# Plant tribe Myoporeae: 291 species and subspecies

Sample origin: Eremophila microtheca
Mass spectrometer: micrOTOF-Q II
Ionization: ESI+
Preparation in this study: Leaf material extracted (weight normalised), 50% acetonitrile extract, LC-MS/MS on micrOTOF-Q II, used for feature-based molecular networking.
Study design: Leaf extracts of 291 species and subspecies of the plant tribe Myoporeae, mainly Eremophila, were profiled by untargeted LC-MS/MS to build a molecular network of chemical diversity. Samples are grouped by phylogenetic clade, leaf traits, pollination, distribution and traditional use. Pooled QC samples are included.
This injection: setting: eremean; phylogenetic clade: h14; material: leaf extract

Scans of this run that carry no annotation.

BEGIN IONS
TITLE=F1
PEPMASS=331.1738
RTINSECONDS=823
69.070 37
81.070 31
83.084 16
95.086 26
109.102 41
123.116 51
145.063 22
147.085 21
159.082 15
171.083 51
173.097 15
185.098 23
189.054 46
191.070 56
199.111 18
201.055 30
203.067 60
213.126 27
215.070 68
217.084 32
229.083 83
231.104 21
239.105 21
243.099 24
257.117 100
258.124 19
271.137 16
313.178 21
END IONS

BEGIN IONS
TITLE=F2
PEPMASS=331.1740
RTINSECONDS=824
67.055 16
69.070 56
81.070 17
83.087 24
95.085 17
109.104 39
111.117 16
123.117 43
147.080 18
159.083 25
171.080 47
173.093 17
185.097 31
189.056 41
191.069 55
201.052 22
203.072 79
213.130 25
215.072 61
217.085 22
229.087 79
231.099 17
239.104 16
243.103 21
255.100 17
257.119 100
271.138 19
313.187 28
END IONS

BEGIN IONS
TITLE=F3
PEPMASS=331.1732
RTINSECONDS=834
67.055 12
69.071 11
81.073 7
107.085 8
108.095 4
109.102 100
110.106 7
133.106 6
147.078 5
153.065 5
175.073 11
189.052 5
189.079 7
191.071 10
203.063 4
205.091 20
207.064 6
217.086 7
229.085 5
231.105 9
239.125 5
243.102 8
257.117 5
271.130 4
287.185 5
288.174 6
313.182 9
316.056 4
END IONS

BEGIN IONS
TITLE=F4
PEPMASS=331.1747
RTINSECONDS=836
67.054 18
81.071 4
95.082 5
107.086 5
109.100 100
110.105 8
121.100 4
123.127 3
147.081 3
159.077 6
177.088 3
183.075 4
187.092 3
189.051 9
193.094 4
203.063 6
205.084 10
206.090 4
207.062 8
211.111 4
211.151 3
229.083 4
231.100 6
243.095 6
245.115 3
257.106 5
313.180 8
314.238 4
END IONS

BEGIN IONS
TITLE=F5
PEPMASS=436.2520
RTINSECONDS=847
71.050 8
109.099 7
123.119 20
125.093 9
127.111 100
139.106 5
141.129 20
159.079 45
161.093 39
162.111 7
173.096 30
175.110 16
187.109 7
201.138 8
211.110 6
213.135 8
215.143 11
219.101 10
225.123 17
239.143 18
240.140 7
241.156 10
269.189 10
271.205 15
272.210 5
281.192 46
299.198 44
300.204 10
END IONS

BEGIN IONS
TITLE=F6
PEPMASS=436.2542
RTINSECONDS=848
69.072 8
71.049 22
95.084 8
109.106 12
123.117 24
125.140 9
127.110 100
141.129 16
159.080 54
161.096 34
162.106 8
173.094 39
175.113 29
187.112 14
199.111 11
213.131 34
215.143 20
219.095 9
225.128 22
226.131 9
227.138 13
239.142 21
241.159 11
269.201 14
271.201 27
281.190 49
282.189 10
299.197 22
END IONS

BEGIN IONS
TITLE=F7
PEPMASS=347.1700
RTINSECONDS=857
69.071 10
81.068 7
83.050 8
83.084 8
109.102 13
163.039 7
189.053 18
201.055 6
207.062 28
219.059 13
229.079 15
229.126 7
231.095 7
233.076 7
241.081 8
243.107 7
243.151 6
247.098 6
255.097 24
259.103 12
269.103 8
271.134 16
273.128 9
289.141 14
311.165 100
312.171 22
313.168 8
329.170 21
END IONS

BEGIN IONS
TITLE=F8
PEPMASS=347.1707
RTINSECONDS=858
69.070 19
83.049 12
109.103 7
111.112 6
163.050 6
189.053 29
199.116 5
207.063 18
219.065 6
223.161 5
229.085 6
231.095 9
233.072 7
241.083 6
245.082 7
247.104 9
255.106 25
269.115 12
271.127 19
272.134 6
273.113 19
289.143 13
311.160 100
312.169 22
313.163 7
324.378 5
329.172 31
330.201 5
END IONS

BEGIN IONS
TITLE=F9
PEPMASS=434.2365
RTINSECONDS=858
69.033 26
123.080 6
125.097 100
126.098 8
137.094 27
139.111 16
159.081 18
171.077 13
173.099 11
197.093 5
199.109 17
209.097 5
211.107 7
213.130 6
225.132 9
227.109 5
229.122 16
237.129 10
239.140 13
250.141 6
253.161 6
269.154 10
269.185 10
279.174 64
280.180 14
281.184 5
297.183 76
298.188 12
END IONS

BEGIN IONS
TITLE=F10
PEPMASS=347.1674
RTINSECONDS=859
69.068 20
109.099 16
111.122 8
163.040 6
189.054 30
203.067 9
205.055 7
207.065 11
215.069 6
217.093 5
219.065 9
227.071 6
229.086 17
233.083 5
241.103 10
247.103 6
255.100 34
256.111 11
269.112 9
271.128 19
273.111 11
289.145 10
289.184 7
311.164 100
312.160 16
313.176 6
329.174 31
330.179 10
END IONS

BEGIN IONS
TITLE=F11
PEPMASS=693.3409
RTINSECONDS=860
109.101 5
111.116 5
207.066 8
231.063 3
245.080 3
273.112 14
289.146 18
290.150 4
311.162 12
329.174 100
330.178 18
331.182 4
347.187 13
END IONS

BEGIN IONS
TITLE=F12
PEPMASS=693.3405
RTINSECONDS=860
109.101 5
111.117 5
207.065 7
245.081 3
273.110 14
289.142 21
290.146 4
311.164 12
312.164 3
329.174 100
330.178 20
347.183 13
348.189 4
END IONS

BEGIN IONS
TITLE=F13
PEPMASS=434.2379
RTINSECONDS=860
69.033 26
125.095 100
126.100 7
137.094 18
139.111 11
159.081 12
161.100 4
171.078 5
173.097 11
185.093 5
199.110 6
211.109 7
213.129 8
223.111 9
224.116 4
225.126 5
229.120 10
237.130 9
239.138 10
241.133 5
251.146 4
254.151 4
255.158 3
269.166 7
279.172 51
280.182 12
297.183 57
298.193 9
END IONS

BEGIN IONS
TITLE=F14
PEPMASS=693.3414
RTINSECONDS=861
109.102 5
111.117 5
207.067 7
231.066 4
273.112 13
289.143 23
311.163 13
329.174 100
330.176 20
347.184 14
END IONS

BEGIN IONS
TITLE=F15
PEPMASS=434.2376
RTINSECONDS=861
69.032 27
95.085 6
121.101 4
125.096 100
126.101 10
137.095 27
139.110 10
159.081 11
161.092 7
173.098 11
185.097 6
199.112 13
201.127 5
211.112 10
213.124 10
223.113 6
225.125 7
229.125 7
237.124 14
239.142 18
241.118 10
251.146 5
261.158 8
269.154 15
279.174 55
280.178 19
297.183 62
298.185 14
END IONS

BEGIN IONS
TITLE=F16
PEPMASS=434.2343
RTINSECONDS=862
69.033 27
125.095 100
126.098 9
137.099 10
139.109 8
159.081 12
161.101 8
173.096 10
174.096 4
185.093 4
199.115 9
201.121 4
213.115 8
223.118 3
225.121 5
227.155 4
229.121 13
237.124 11
238.126 3
239.144 12
241.121 12
242.123 4
253.153 5
269.158 12
279.174 49
280.179 9
297.186 56
298.189 12
END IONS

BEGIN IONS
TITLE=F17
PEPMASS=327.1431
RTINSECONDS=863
69.070 19
83.012 23
95.086 24
109.101 32
189.053 15
201.057 8
203.069 14
207.065 9
213.053 19
215.071 11
217.085 11
227.067 25
227.102 13
229.086 10
231.064 63
232.066 9
241.086 14
245.081 22
253.089 7
255.101 48
257.081 12
269.116 9
271.100 12
273.109 8
283.170 7
309.146 10
311.165 100
312.166 10
END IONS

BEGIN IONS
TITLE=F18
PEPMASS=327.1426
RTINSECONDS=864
69.070 22
83.012 27
95.086 24
109.101 30
189.055 22
201.052 11
203.070 17
207.065 12
213.053 20
215.070 9
227.070 32
228.076 6
229.084 8
231.065 84
232.068 8
241.086 21
243.066 7
245.081 33
253.084 14
255.101 47
257.080 17
267.135 10
271.095 18
273.109 7
283.169 6
309.148 12
311.163 100
312.166 8
END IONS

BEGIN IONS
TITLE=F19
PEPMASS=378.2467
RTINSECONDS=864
81.069 11
95.086 12
109.099 19
119.086 4
121.061 4
123.118 6
135.079 5
159.081 6
161.095 41
162.097 6
171.073 4
171.111 4
173.098 14
175.113 70
176.112 9
185.093 17
186.099 7
187.113 12
199.111 9
201.127 13
213.125 14
215.145 6
227.140 47
228.145 14
241.157 16
283.205 100
284.210 20
301.216 5
END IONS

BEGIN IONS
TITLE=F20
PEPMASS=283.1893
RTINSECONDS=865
69.070 17
81.069 59
95.086 28
109.101 69
110.101 13
119.086 12
123.115 20
147.083 18
157.096 12
158.071 13
159.084 45
161.096 85
171.086 21
172.084 13
173.096 76
175.112 99
185.097 95
186.098 15
187.112 36
189.126 12
199.112 44
201.129 34
212.118 22
213.124 63
215.157 18
227.143 100
228.150 23
241.156 38
END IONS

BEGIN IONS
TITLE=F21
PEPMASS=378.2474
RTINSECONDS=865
81.070 11
95.086 6
109.101 23
121.064 3
123.114 9
135.079 5
159.084 6
161.095 28
162.098 5
173.097 13
175.112 64
176.119 7
185.096 25
186.095 3
187.112 6
199.109 9
201.125 11
213.125 10
214.128 4
215.146 4
219.104 4
227.143 32
228.150 9
241.158 14
254.167 3
283.204 100
284.209 15
376.265 4
END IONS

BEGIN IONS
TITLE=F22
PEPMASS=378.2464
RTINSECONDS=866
69.068 3
81.070 11
95.086 7
109.102 18
121.062 3
123.116 5
135.080 7
159.083 6
161.096 35
162.100 6
171.082 5
173.099 15
175.112 67
176.120 6
185.096 23
186.103 7
187.110 8
189.128 4
199.113 11
201.131 8
213.128 14
215.143 13
227.143 43
228.152 8
241.156 10
283.204 100
284.209 25
376.257 5
END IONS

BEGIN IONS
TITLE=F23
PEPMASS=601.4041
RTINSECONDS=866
109.100 8
123.116 9
161.096 7
173.089 7
175.112 25
189.126 10
201.126 11
213.126 15
215.142 15
227.141 19
229.159 19
241.159 13
243.174 8
255.170 12
281.190 13
283.210 22
284.206 8
285.215 8
297.219 21
315.229 7
433.276 10
441.286 10
459.294 13
565.404 53
566.406 27
583.412 100
584.421 38
585.410 9
END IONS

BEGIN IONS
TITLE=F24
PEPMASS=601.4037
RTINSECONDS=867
109.101 15
161.096 17
173.092 12
175.113 16
189.128 18
199.111 13
201.126 14
213.127 25
215.142 27
227.141 22
229.158 20
231.136 12
241.160 15
243.170 10
255.177 10
281.190 12
283.203 31
285.221 11
295.204 8
297.219 29
433.273 15
441.274 11
459.293 20
565.400 67
566.401 41
567.410 10
583.410 100
584.419 58
END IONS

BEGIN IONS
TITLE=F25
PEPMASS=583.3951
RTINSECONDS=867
109.100 11
161.095 19
175.108 16
200.207 8
201.127 18
213.126 23
215.138 13
217.172 10
227.147 26
229.158 21
241.160 12
255.180 14
257.187 12
280.188 8
281.197 9
282.185 10
283.203 15
285.221 12
297.218 9
364.271 9
441.267 15
459.284 22
460.282 10
509.425 9
510.320 9
565.400 100
566.408 33
567.390 9
END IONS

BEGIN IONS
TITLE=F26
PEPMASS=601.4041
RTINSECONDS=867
109.101 16
161.096 14
175.112 19
187.106 12
189.126 15
199.110 10
201.125 9
203.143 8
213.127 25
215.146 19
225.126 9
227.142 23
229.159 21
231.143 12
241.159 15
255.171 10
281.190 16
283.206 21
285.217 11
297.220 27
433.270 10
441.282 11
459.283 23
565.400 68
566.402 36
583.414 100
584.416 60
585.417 13
END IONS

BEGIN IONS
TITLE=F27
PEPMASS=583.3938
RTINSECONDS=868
161.099 19
173.097 8
175.108 18
213.125 18
215.139 31
227.136 13
229.159 23
241.154 12
243.175 10
255.196 10
269.185 17
271.201 10
281.189 16
283.203 21
284.198 11
285.220 13
295.207 8
297.206 8
325.253 10
335.242 8
441.277 14
459.285 34
460.325 8
509.321 10
565.403 100
565.682 8
566.404 51
567.398 10
END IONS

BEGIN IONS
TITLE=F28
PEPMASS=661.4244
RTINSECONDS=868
161.097 23
173.100 6
175.111 17
199.112 6
201.130 7
213.128 10
215.145 13
225.126 6
227.141 13
229.159 18
231.174 6
241.159 7
255.172 6
269.188 10
281.190 21
283.204 31
284.209 8
285.219 6
297.216 8
349.248 7
363.267 8
441.275 13
459.287 12
565.401 100
566.405 49
567.404 8
583.412 51
584.413 25
END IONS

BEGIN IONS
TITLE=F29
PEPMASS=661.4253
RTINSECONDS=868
161.097 20
173.094 6
175.112 11
199.108 6
201.128 9
213.128 7
215.141 14
225.125 6
227.144 13
229.159 13
231.170 7
241.154 7
243.175 6
255.173 6
281.188 20
283.205 29
284.209 11
285.219 8
295.205 6
349.254 6
363.276 7
441.284 8
459.283 9
565.401 100
566.410 42
567.407 7
583.412 50
584.420 27
END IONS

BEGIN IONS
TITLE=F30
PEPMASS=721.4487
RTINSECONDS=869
161.096 14
173.094 5
175.112 10
201.126 7
213.127 7
215.144 5
225.124 6
227.139 8
229.159 11
245.153 6
269.188 5
281.190 12
283.204 49
284.207 10
285.218 7
297.226 8
301.220 6
337.249 6
441.284 9
459.285 13
460.297 6
565.400 100
566.406 45
567.405 11
583.411 74
584.413 33
585.419 5
601.423 8
END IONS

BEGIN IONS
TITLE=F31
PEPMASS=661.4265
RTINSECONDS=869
161.095 22
173.093 6
175.110 19
201.127 7
213.124 8
215.141 8
227.142 7
229.158 19
239.143 5
241.158 7
253.167 5
255.169 5
271.204 6
281.192 22
283.204 31
284.207 8
285.212 6
295.207 6
297.221 6
335.239 6
363.257 7
441.278 13
459.285 9
565.400 100
566.407 36
567.404 9
583.408 51
584.415 20
END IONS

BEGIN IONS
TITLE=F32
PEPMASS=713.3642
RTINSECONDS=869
109.101 8
127.112 10
189.053 8
207.065 48
208.068 9
221.080 14
247.094 8
249.108 10
273.111 6
275.140 6
289.137 5
311.168 5
313.182 53
314.180 10
319.190 10
329.171 100
330.179 28
331.190 41
332.188 9
347.184 55
348.194 12
659.350 12
660.360 10
677.379 20
678.370 11
678.468 5
695.390 10
696.379 6
END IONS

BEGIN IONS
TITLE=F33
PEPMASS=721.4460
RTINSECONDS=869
161.095 17
175.111 15
213.127 5
215.138 12
227.143 5
229.159 9
241.157 5
281.192 12
283.204 46
284.212 8
285.221 6
295.206 5
297.216 7
301.214 7
349.250 5
363.272 4
433.290 4
441.276 7
442.273 4
459.284 12
460.288 6
565.399 100
566.406 40
567.410 9
583.414 64
584.418 35
585.412 8
601.422 10
END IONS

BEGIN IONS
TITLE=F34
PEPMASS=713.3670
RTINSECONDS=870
109.102 11
127.111 13
189.056 6
207.065 50
208.068 11
219.060 5
221.081 11
247.100 5
249.112 6
273.107 4
275.125 7
285.177 4
311.165 12
313.177 53
314.180 14
319.193 10
329.174 100
330.175 18
331.188 41
332.189 11
347.185 58
348.188 15
659.358 11
660.348 8
677.358 19
678.361 7
695.376 10
696.375 4
END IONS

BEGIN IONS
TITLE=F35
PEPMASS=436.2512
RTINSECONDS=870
71.049 24
76.037 12
113.102 5
123.117 28
124.125 5
125.096 6
127.111 100
127.166 4
128.118 8
141.126 45
147.047 4
159.082 26
173.105 17
175.105 4
199.112 5
213.129 12
281.209 7
299.197 44
300.203 8
301.207 4
END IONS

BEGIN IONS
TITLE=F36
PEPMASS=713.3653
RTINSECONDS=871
109.104 6
127.111 15
207.065 51
208.066 7
219.064 5
221.079 10
235.099 6
247.096 8
249.112 6
273.112 6
275.127 6
291.130 5
311.162 15
313.179 54
314.183 10
319.187 13
329.175 100
330.178 22
331.189 40
332.194 8
347.185 70
348.189 16
659.353 14
660.368 7
677.365 20
678.376 10
695.384 10
696.387 4
END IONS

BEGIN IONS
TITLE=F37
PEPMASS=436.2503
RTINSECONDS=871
71.049 28
72.059 4
76.036 4
81.071 5
123.117 35
125.097 8
127.113 100
128.113 15
141.129 40
142.130 7
159.078 36
161.094 4
173.096 18
201.134 4
211.115 4
213.126 12
225.120 6
239.144 4
281.186 6
281.295 4
299.199 47
299.307 4
300.202 8
366.967 3
END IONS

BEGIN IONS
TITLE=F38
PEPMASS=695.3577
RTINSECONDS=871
123.114 6
127.110 6
207.069 38
207.126 7
221.077 14
222.076 9
235.127 7
241.161 6
245.096 6
247.103 7
255.107 6
275.125 7
289.132 6
311.163 19
313.180 60
314.182 17
329.173 100
330.175 21
331.188 59
347.187 48
348.185 11
659.342 9
659.396 10
660.427 7
661.356 8
678.356 10
679.400 7
695.365 6
END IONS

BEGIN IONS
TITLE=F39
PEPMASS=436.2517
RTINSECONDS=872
71.049 27
81.074 4
123.116 24
124.117 5
125.093 9
127.112 100
128.112 7
141.128 40
159.080 20
161.097 4
173.091 10
174.098 5
213.126 8
225.123 3
281.194 6
299.201 32
300.212 8
END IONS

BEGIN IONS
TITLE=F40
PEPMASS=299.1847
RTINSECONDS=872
67.054 14
69.069 16
71.049 11
81.069 16
95.086 14
109.103 9
121.065 17
123.118 12
127.111 8
135.079 32
147.082 7
159.080 52
161.095 68
171.080 19
173.096 29
175.111 24
185.093 52
187.113 7
199.115 17
201.128 17
213.132 37
214.129 8
215.142 23
225.120 8
227.144 55
228.149 12
241.158 27
283.206 100
END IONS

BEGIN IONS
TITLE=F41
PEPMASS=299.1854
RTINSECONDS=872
67.054 6
69.074 6
71.050 6
81.069 11
107.088 6
109.100 17
121.065 15
123.116 7
127.113 11
135.082 14
159.080 25
161.098 35
171.084 9
172.087 8
173.093 29
175.114 18
185.095 31
186.104 6
187.111 7
198.107 6
199.113 14
201.126 8
213.130 32
215.139 19
227.142 25
241.157 22
283.205 100
284.208 7
END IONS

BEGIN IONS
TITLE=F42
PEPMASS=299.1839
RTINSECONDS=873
67.051 10
69.071 9
71.050 13
81.069 16
109.102 12
121.068 15
123.114 9
127.114 12
135.088 11
147.078 8
159.080 36
161.098 52
171.078 13
172.086 9
173.096 27
175.111 26
185.095 27
187.108 14
199.111 26
201.124 12
213.127 19
215.142 18
225.123 9
227.140 41
239.140 13
241.159 26
283.204 100
284.231 9
END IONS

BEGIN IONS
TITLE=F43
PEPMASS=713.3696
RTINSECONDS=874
109.102 7
127.113 10
207.064 61
208.068 7
221.080 17
235.096 4
247.101 5
249.109 6
273.110 10
275.130 4
289.144 5
291.125 7
311.161 12
313.179 49
314.189 9
319.193 9
329.174 100
330.176 18
331.187 45
332.194 10
347.187 59
348.194 16
659.356 15
660.351 6
677.371 18
678.361 9
695.366 12
696.383 7
END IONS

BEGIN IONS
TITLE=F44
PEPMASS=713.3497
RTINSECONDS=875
99.079 5
109.101 8
127.110 8
189.053 5
207.066 36
219.067 8
221.082 10
247.090 9
249.111 5
261.108 7
273.111 6
275.128 5
291.123 5
311.163 8
313.179 58
314.186 12
319.203 6
329.174 100
330.178 24
331.190 32
332.191 14
347.185 56
348.184 12
659.349 12
660.356 6
677.373 16
678.368 11
695.377 13
END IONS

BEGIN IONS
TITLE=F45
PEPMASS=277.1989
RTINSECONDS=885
67.054 24
69.072 13
77.041 13
79.055 57
80.057 5
81.070 21
83.089 12
87.043 10
91.054 16
93.068 100
94.070 6
95.084 22
105.069 14
107.087 32
109.061 9
109.103 7
119.083 10
121.100 45
123.115 7
131.085 5
133.099 21
134.100 6
135.117 27
147.113 8
149.126 7
END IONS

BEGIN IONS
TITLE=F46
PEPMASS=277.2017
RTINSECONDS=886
67.052 19
69.085 8
77.039 8
79.055 67
80.059 6
81.069 30
83.084 10
91.053 25
93.070 100
95.085 13
97.064 6
98.119 5
105.068 10
106.087 6
107.087 30
109.104 9
111.116 6
121.102 24
133.104 10
135.117 25
136.116 5
147.122 11
215.185 5
END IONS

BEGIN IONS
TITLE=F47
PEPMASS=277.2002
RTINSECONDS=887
67.054 20
69.069 11
77.037 7
79.056 53
81.069 22
83.084 8
91.055 20
93.069 100
95.088 13
96.087 7
97.103 6
105.080 9
107.085 32
109.097 7
119.084 7
121.103 33
122.104 6
131.082 7
133.104 7
135.116 37
149.131 12
177.087 5
END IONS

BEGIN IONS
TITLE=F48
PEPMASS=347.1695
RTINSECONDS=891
69.070 18
109.102 12
163.036 8
181.047 10
189.054 34
201.053 11
203.093 9
207.066 25
215.068 6
219.066 9
227.065 14
227.092 10
229.090 10
241.086 10
255.101 29
256.102 6
259.098 8
269.148 7
271.129 9
273.112 12
289.141 12
311.167 100
311.319 8
312.170 26
313.177 8
327.143 8
329.169 31
330.177 12
END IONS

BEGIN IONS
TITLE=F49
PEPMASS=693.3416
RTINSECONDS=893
95.086 5
109.103 5
111.126 7
207.063 12
231.067 4
245.077 5
247.096 4
271.134 3
273.113 17
274.113 4
285.204 3
289.144 24
289.197 5
290.151 3
291.126 3
291.159 4
311.163 14
329.174 100
330.180 32
331.182 7
347.176 14
348.184 4
END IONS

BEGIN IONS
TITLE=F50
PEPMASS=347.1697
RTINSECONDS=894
69.070 26
109.101 10
181.054 5
189.055 21
201.052 6
203.072 6
205.051 5
207.065 13
215.106 7
217.080 6
219.070 5
227.109 6
229.085 9
231.093 6
241.085 8
243.101 6
244.105 5
245.093 4
255.104 36
256.104 5
269.118 10
271.130 19
273.109 12
289.144 8
311.165 100
312.167 23
329.171 25
330.176 12
END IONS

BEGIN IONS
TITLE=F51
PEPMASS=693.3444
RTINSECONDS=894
109.101 9
111.115 9
207.066 10
221.081 6
245.083 5
247.092 6
255.107 4
273.121 9
289.144 29
290.146 4
311.162 15
311.205 9
312.171 4
313.173 4
329.175 100
330.180 20
330.285 5
331.184 4
347.182 14
348.177 4
END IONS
